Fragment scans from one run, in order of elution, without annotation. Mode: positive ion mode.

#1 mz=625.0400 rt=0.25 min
623.032 18, 622.029 100, 558.015 4, 540.007 12, 477.989 5

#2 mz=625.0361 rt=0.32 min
623.032 19, 622.029 100, 558.017 4, 540.006 12, 477.989 4

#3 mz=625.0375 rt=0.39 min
623.032 19, 622.029 100, 558.015 4, 540.006 12, 477.989 5, 475.994 3

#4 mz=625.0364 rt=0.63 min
623.032 18, 622.029 100, 558.018 4, 540.006 12, 477.989 5, 393.971 3

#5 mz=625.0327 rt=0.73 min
623.032 18, 622.029 100, 558.017 4, 540.007 13, 477.990 4

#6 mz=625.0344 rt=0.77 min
623.031 18, 622.029 100, 558.016 4, 540.006 12, 477.989 5

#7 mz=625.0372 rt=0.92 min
623.032 18, 622.029 100, 558.016 4, 540.006 11, 477.989 4

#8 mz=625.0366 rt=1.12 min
623.032 18, 622.029 100, 558.017 4, 540.006 11, 477.990 4

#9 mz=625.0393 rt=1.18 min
623.031 17, 622.028 100, 558.016 4, 540.006 12, 477.989 5, 475.993 3

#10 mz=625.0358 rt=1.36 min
623.032 19, 622.029 100, 558.016 5, 540.006 12, 477.989 6, 475.993 3, 393.969 3

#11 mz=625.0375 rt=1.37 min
623.031 17, 622.029 100, 558.016 5, 540.006 12, 477.990 5

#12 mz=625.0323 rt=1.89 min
623.033 17, 622.029 100, 558.017 4, 540.006 12, 477.988 5, 475.993 3, 393.971 3

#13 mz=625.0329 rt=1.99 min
623.032 19, 622.029 100, 558.017 4, 540.006 13, 477.991 5, 475.995 3, 393.971 3

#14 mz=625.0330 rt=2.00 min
623.032 18, 622.029 100, 558.018 4, 540.006 13, 477.989 5, 475.993 3

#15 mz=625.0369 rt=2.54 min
623.032 19, 622.029 100, 558.017 4, 540.006 12, 477.989 4

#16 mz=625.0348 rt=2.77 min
623.032 17, 622.029 100, 558.016 4, 540.005 12, 477.989 4

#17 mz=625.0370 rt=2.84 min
623.032 18, 622.029 100, 558.016 4, 540.007 13, 477.988 5

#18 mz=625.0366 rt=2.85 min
623.032 17, 622.029 100, 558.018 4, 540.005 13, 477.989 5, 475.993 3

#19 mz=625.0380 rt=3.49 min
623.031 18, 622.029 100, 558.016 4, 540.006 11, 477.990 4

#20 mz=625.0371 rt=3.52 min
623.032 19, 622.029 100, 558.016 4, 540.005 11, 477.990 5

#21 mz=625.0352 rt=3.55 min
623.032 18, 622.029 100, 558.015 4, 540.006 13, 477.989 5, 475.994 3

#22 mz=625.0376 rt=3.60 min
623.032 18, 622.029 100, 558.017 4, 540.006 11, 477.989 4

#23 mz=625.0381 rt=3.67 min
623.032 18, 622.029 100, 558.017 4, 540.006 11, 477.989 5

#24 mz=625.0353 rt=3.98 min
623.032 19, 622.029 100, 558.017 4, 540.005 12, 477.988 5

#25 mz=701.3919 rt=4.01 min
701.393 100, 644.007 14

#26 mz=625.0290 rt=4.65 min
623.031 18, 622.029 100, 558.016 4, 540.005 11, 477.989 4

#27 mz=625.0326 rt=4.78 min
623.032 18, 622.029 100, 558.015 4, 540.005 11, 477.989 5

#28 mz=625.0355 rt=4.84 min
623.032 19, 622.029 100, 558.017 4, 540.006 12, 477.990 5

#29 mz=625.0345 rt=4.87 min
623.032 18, 622.029 100, 558.017 4, 540.006 13, 477.989 5

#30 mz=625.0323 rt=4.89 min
623.033 18, 622.029 100, 558.016 4, 540.006 11, 477.989 5, 475.992 3

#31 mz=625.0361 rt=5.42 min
623.032 19, 622.029 100, 558.016 4, 540.006 12, 477.989 4

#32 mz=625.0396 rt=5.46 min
623.032 18, 622.029 100, 558.016 4, 540.006 12, 477.990 5

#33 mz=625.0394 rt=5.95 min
623.031 18, 622.029 100, 558.017 4, 540.006 12, 477.989 5

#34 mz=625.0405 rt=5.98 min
623.031 18, 622.029 100, 558.016 4, 540.005 12, 477.990 4

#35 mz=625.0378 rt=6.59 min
623.032 18, 622.029 100, 558.016 4, 540.006 12, 477.989 5

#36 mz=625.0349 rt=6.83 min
623.032 18, 622.029 100, 558.016 5, 540.006 13, 477.988 5, 475.993 3, 393.970 4

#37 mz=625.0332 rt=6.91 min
623.031 18, 622.029 100, 558.016 4, 540.006 11, 477.987 4

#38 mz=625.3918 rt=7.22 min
623.032 24, 622.029 100, 558.018 4, 540.006 12, 477.989 5

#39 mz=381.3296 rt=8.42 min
381.330 100, 365.305 7, 363.317 14, 145.042 24, 131.028 11, 130.047 6, 129.048 38

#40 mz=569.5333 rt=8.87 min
569.532 100, 551.517 6, 331.307 3, 317.250 8, 313.293 5, 311.313 2, 299.240 2, 239.236 2, 131.089 6, 117.072 2, 117.037 2

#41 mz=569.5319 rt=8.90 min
569.534 100, 553.510 3, 551.519 3, 318.249 4, 317.251 10, 313.292 6, 311.317 3, 283.282 6, 117.035 4

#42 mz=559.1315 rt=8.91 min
559.132 100, 358.066 3, 357.068 9, 356.068 4, 301.062 4, 300.067 3, 299.061 2, 287.005 3, 227.039 3, 226.046 2, 225.049 4, 224.062 2, 223.066 3, 73.048 1

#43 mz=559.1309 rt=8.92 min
559.131 100, 357.067 6, 356.072 3, 355.066 2, 301.061 4, 300.061 3, 299.061 4, 287.007 3, 286.012 2, 285.011 2, 227.041 3, 226.044 2, 225.048 3, 223.065 4

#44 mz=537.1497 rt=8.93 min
371.102 17, 357.067 18, 356.070 30, 355.069 100, 300.061 21, 299.061 65, 286.010 21, 285.009 81, 281.049 13, 266.997 18, 226.044 12, 225.043 51, 224.063 17, 223.063 64

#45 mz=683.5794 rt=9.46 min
681.461 6, 643.588 7, 391.308 15, 368.784 11, 368.282 8, 359.781 7, 359.281 21, 355.288 8, 354.286 32, 353.285 100, 350.270 6, 171.013 10, 155.022 6, 121.011 7

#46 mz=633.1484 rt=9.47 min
633.152 100, 373.100 3, 358.064 4, 357.068 10, 356.068 4, 355.069 3, 301.064 3, 287.001 2, 286.006 3, 227.040 3, 225.061 6

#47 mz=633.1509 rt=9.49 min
633.149 100, 373.098 3, 361.029 3, 358.068 4, 357.068 9, 356.073 4, 355.071 5, 301.059 5, 300.058 3, 299.062 5, 287.005 3, 285.009 3, 225.051 2, 223.063 4

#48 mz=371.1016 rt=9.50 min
303.020 8, 300.060 11, 299.062 48, 287.004 14, 286.010 31, 285.009 100, 283.030 12, 281.050 12, 268.977 23, 266.998 34, 255.233 13, 167.055 14, 149.044 12, 73.048 13

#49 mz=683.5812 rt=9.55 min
644.585 7, 643.592 7, 391.311 9, 368.791 8, 368.283 5, 359.769 5, 359.282 17, 355.296 5, 354.285 23, 353.284 100, 350.282 5, 171.012 10, 121.014 5

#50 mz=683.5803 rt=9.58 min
644.584 4, 643.587 10, 391.302 8, 369.280 4, 368.788 6, 368.287 12, 359.778 8, 359.280 11, 354.288 28, 353.284 100, 350.274 3, 171.015 5, 153.002 5, 137.012 3

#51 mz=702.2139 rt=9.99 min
429.089 25, 371.102 27, 360.029 18, 359.030 46, 357.068 25, 356.070 40, 355.071 100, 299.062 53, 297.079 17, 285.008 27, 281.051 13, 225.043 24, 224.064 13, 223.064 45

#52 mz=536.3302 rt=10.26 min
499.277 10, 421.232 9, 383.177 7, 366.169 19, 365.167 100, 310.106 12, 309.105 66, 299.306 4, 283.283 5, 282.279 27, 281.302 5, 271.050 7, 254.048 6, 253.043 53

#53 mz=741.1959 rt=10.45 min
415.034 25, 360.027 15, 359.029 53, 355.069 24, 344.976 12, 301.062 14, 300.059 24, 299.061 100, 285.006 11, 281.050 18, 239.094 25, 225.042 18, 167.055 34, 149.045 25

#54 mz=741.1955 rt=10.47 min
415.036 24, 360.029 18, 359.028 57, 355.069 17, 344.977 17, 301.059 13, 300.062 27, 299.061 100, 285.010 14, 281.050 20, 239.094 29, 225.042 26, 167.055 33, 149.045 30

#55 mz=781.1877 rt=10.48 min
781.188 100, 373.100 2, 361.030 2, 359.029 4, 358.068 2, 357.069 6, 356.071 6, 355.069 7, 301.059 4, 300.063 3, 299.062 5, 286.009 2, 225.049 2, 223.064 4

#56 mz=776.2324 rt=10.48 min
429.088 23, 371.102 32, 361.026 11, 360.028 13, 359.030 37, 357.069 20, 356.070 34, 355.070 100, 300.063 17, 299.061 52, 285.007 29, 281.049 13, 225.043 19, 223.063 42

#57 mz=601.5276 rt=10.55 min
601.525 100, 557.497 4, 229.002 4, 215.132 4

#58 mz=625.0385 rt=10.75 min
623.032 18, 622.029 100, 558.016 4, 540.006 12, 477.989 5

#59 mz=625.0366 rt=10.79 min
623.032 18, 622.029 100, 558.017 4, 540.006 10, 477.989 4

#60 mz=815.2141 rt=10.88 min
415.035 27, 360.030 13, 359.027 31, 357.068 23, 356.068 45, 355.069 100, 300.060 22, 299.062 79, 285.008 38, 239.096 45, 225.040 23, 221.086 13, 167.055 16, 149.044 18

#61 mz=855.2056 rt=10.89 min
855.204 100, 430.091 6, 373.096 7, 372.099 4, 371.103 7, 361.027 7, 360.030 7, 359.026 8, 357.067 15, 356.069 15, 355.068 21, 301.057 5, 299.062 10, 285.010 7

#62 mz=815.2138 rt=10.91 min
415.037 20, 359.027 34, 357.067 19, 356.071 36, 355.071 100, 300.062 20, 299.061 80, 285.009 31, 281.051 15, 239.095 54, 225.043 30, 221.084 17, 167.055 34, 149.044 28

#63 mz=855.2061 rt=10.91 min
855.207 100, 372.101 5, 371.102 5, 361.027 6, 360.026 6, 359.030 10, 357.068 13, 356.071 15, 355.068 20, 301.058 6, 300.063 7, 299.062 12, 285.010 6, 223.062 6

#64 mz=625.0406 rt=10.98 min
623.032 18, 622.029 100, 558.016 4, 540.005 11, 477.989 5

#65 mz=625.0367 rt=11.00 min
623.032 18, 622.029 100, 558.016 4, 540.006 12, 477.989 5

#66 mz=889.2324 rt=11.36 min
430.088 16, 429.088 43, 360.029 17, 359.028 91, 356.071 24, 355.069 100, 341.015 19, 299.062 67, 285.011 23, 239.094 48, 225.042 40, 221.083 18, 167.055 24, 149.045 19

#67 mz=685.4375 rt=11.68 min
685.435 100, 683.434 8

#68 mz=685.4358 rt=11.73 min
685.436 100, 683.427 1

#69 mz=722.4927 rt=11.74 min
686.439 22, 685.436 100, 665.457 3, 664.456 7, 663.454 15, 608.396 9, 607.394 21, 552.335 9, 551.329 21, 496.269 7, 495.269 20, 439.205 5

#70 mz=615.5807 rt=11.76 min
615.581 100, 385.235 2

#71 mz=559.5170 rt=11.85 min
559.518 100, 557.434 3

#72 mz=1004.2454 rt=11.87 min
1004.246 100, 431.084 3, 429.089 4, 373.098 5, 371.101 4, 361.023 3, 360.029 4, 359.027 3, 358.070 4, 357.065 5, 356.069 4, 355.069 6, 300.059 3, 299.064 5

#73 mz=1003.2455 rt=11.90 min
1003.245 100, 430.090 4, 429.090 5, 373.096 5, 372.102 5, 371.101 8, 360.028 5, 359.029 5, 357.070 10, 356.072 15, 355.070 18, 300.063 3, 299.059 6, 223.064 4

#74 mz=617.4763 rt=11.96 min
615.580 46, 615.490 3, 575.487 5, 561.523 8, 560.522 37, 559.517 100, 558.015 12, 540.006 29, 477.989 13, 475.991 6, 455.987 4, 415.981 3, 393.971 7, 331.956 4

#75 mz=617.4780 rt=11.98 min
615.580 71, 561.521 6, 560.522 37, 559.517 100, 558.017 13, 540.004 50, 477.989 17, 475.998 14, 457.982 6, 455.986 8, 415.972 7, 413.972 5, 393.970 7, 331.950 5

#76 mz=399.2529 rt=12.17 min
311.296 10, 284.267 11, 283.264 100

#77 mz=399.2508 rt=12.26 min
311.293 17, 284.265 10, 283.263 100

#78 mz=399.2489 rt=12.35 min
311.294 10, 284.265 13, 283.263 100

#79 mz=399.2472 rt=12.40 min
399.249 5, 311.296 9, 284.266 11, 283.263 100

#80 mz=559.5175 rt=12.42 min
559.518 100, 557.443 6, 283.266 5, 152.964 2

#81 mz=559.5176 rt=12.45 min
559.517 100, 557.442 4, 413.267 2, 311.296 2, 201.113 3

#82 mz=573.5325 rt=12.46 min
573.533 100, 311.295 5, 283.265 4, 215.126 10, 152.006 4

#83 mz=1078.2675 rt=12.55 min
1078.265 100, 505.100 4, 431.091 5, 373.099 4, 371.100 4, 361.029 5, 359.027 6, 357.071 8, 356.077 8, 355.064 12, 301.057 4, 299.064 4, 223.064 4, 167.056 4

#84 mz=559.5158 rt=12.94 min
559.517 100, 557.432 4, 237.979 5

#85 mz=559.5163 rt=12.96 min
559.516 100, 557.441 8, 311.297 4, 283.262 5

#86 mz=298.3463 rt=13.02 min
298.345 100, 187.226 4, 186.223 16, 158.189 17

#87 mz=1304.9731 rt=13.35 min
1304.974 16, 713.955 4, 711.954 10, 704.970 8, 703.958 47, 702.962 15, 701.961 100, 622.029 5

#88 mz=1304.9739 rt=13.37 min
1304.961 13, 713.951 4, 711.969 7, 704.961 8, 703.957 46, 702.968 15, 701.961 100, 622.029 3

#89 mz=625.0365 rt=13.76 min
623.031 17, 622.029 100, 558.017 4, 540.006 11, 477.989 4

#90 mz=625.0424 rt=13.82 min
623.032 18, 622.029 100, 558.017 4, 540.006 12, 477.989 5

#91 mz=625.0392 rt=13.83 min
623.032 19, 622.029 100, 558.017 4, 540.006 12, 477.990 5

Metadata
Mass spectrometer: maXis
This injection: run type: blank; method: C18 RP-UHPLC, maXis Impact HD, ESI positive
Project: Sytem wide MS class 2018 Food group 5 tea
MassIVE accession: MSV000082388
